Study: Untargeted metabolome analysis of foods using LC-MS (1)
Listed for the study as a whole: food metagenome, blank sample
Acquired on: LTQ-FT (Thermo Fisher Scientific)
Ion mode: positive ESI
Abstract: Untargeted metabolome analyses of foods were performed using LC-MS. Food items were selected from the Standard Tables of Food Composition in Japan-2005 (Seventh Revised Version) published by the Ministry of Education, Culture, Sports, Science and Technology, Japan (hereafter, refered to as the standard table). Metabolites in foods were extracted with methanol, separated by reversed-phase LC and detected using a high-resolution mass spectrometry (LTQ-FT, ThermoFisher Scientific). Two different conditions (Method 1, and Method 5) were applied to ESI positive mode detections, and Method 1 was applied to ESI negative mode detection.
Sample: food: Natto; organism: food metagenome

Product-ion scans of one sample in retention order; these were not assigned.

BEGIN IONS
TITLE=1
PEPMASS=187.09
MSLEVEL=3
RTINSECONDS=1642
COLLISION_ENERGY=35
69.8937 100
140.9424 6
169.0429 7
END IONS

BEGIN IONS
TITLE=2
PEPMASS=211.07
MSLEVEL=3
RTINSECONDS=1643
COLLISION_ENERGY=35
125.9031 4
183.1073 100
END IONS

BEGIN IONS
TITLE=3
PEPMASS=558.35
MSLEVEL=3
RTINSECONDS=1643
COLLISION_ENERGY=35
226.1347 23
244.2411 55
315.2809 24
354.4100 18
355.3261 16
443.3719 97
513.4418 5
523.4561 10
540.2938 22
541.3936 100
END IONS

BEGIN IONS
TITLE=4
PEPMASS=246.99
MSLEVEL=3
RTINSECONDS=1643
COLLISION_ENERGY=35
219.1694 100
END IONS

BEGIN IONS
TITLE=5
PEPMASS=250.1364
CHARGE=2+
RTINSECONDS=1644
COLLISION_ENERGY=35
119.9692 4
156.0552 6
219.0857 100
235.1130 91
352.2249 10
END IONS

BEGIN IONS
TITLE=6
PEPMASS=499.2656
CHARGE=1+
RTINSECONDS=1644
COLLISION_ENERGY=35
235.1309 56
253.1239 100
481.2772 6
END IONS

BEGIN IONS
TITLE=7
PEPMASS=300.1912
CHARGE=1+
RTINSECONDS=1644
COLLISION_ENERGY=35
183.1098 11
187.0479 100
211.0185 67
END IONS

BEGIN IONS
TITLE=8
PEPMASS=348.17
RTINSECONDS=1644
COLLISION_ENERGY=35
150.0198 5
171.0688 7
189.0830 8
198.9836 20
217.0589 100
247.0508 13
330.1286 26
END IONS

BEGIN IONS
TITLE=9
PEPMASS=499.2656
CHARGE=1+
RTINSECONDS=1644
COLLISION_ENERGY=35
235.0961 48
236.1569 34
253.1252 100
254.1748 50
481.8674 7
482.5538 4
491.1418 4
END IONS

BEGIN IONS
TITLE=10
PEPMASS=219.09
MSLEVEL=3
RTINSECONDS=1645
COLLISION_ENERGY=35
71.9118 4
120.0006 100
174.0891 8
END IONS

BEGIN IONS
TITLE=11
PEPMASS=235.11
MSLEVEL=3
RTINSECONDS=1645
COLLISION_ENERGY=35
69.8164 5
109.9143 46
137.9557 24
162.0515 65
166.0528 100
189.9899 24
191.1586 5
207.1205 72
217.1828 25
218.1152 10
END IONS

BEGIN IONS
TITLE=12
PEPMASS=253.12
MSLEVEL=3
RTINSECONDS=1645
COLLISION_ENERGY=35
235.0724 100
END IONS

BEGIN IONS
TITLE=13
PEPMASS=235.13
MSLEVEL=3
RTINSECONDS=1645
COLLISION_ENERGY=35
69.8505 4
110.0347 37
122.0403 3
137.8238 14
162.1123 75
165.9241 100
189.9406 28
191.1924 4
207.1469 62
217.2135 26
218.1862 6
END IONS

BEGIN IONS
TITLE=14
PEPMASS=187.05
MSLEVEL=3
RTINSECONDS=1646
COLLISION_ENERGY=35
69.9002 100
140.9817 4
END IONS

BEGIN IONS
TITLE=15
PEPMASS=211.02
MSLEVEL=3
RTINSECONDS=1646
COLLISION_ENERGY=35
125.8953 8
167.2342 4
183.0823 100
END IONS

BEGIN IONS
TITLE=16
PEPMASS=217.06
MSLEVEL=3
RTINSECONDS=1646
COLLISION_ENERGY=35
130.0803 3
170.0142 24
171.1253 8
189.0531 100
199.0292 76
200.0307 7
END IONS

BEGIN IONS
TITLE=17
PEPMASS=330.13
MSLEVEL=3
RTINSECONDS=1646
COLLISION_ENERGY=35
132.0962 9
176.1420 11
180.9882 15
217.1159 58
226.9878 11
243.1383 28
247.2191 10
266.0683 11
268.1261 7
283.2311 54
284.1133 17
301.4785 14
312.1860 100
313.1023 11
END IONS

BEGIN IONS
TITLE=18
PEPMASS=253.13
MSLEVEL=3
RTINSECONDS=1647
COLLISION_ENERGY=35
235.1132 100
END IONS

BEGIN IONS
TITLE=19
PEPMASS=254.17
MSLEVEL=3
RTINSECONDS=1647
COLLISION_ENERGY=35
236.0956 100
END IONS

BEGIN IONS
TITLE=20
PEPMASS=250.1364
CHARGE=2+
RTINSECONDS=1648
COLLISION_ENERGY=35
120.0861 4
156.0226 6
219.0731 100
220.1835 3
235.1175 96
352.2558 12
END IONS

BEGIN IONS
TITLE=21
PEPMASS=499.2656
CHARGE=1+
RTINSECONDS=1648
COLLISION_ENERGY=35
235.1938 51
253.0959 100
481.2589 6
END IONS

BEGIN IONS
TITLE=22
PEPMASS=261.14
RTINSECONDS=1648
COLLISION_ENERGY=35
128.9876 3
243.1018 100
244.2092 37
END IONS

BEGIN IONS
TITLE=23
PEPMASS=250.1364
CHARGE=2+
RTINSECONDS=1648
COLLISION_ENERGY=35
119.9715 5
156.0043 7
219.0862 97
220.0626 15
235.1166 100
236.2039 10
352.1930 8
END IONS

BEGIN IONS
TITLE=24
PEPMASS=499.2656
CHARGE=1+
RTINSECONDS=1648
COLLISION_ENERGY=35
235.1462 50
236.1855 22
253.0874 100
254.1999 42
288.0603 3
481.3404 3
482.3859 7
END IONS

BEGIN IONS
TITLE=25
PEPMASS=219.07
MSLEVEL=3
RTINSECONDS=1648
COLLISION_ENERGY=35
100.0282 3
120.0004 100
174.1633 15
END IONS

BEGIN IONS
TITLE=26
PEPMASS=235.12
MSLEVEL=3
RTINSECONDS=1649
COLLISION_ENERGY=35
70.0961 3
82.9803 3
110.0163 43
138.0224 16
162.0999 100
166.0388 100
174.0143 4
190.0081 32
207.1073 72
217.1437 41
END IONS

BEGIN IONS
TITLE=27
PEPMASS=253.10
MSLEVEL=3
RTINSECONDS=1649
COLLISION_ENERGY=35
235.1108 100
END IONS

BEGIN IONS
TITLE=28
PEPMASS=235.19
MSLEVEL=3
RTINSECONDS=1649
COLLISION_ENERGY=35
69.8625 8
109.9940 43
137.9605 25
162.0310 79
166.0330 100
190.0028 32
191.1506 4
207.0649 80
217.1027 14
END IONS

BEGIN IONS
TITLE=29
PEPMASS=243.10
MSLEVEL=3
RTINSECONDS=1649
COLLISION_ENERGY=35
196.0724 4
197.1705 100
224.9489 41
END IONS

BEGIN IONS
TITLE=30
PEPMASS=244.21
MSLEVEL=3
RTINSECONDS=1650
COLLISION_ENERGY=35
132.0249 11
133.1174 5
197.2139 19
198.1688 100
226.0081 93
END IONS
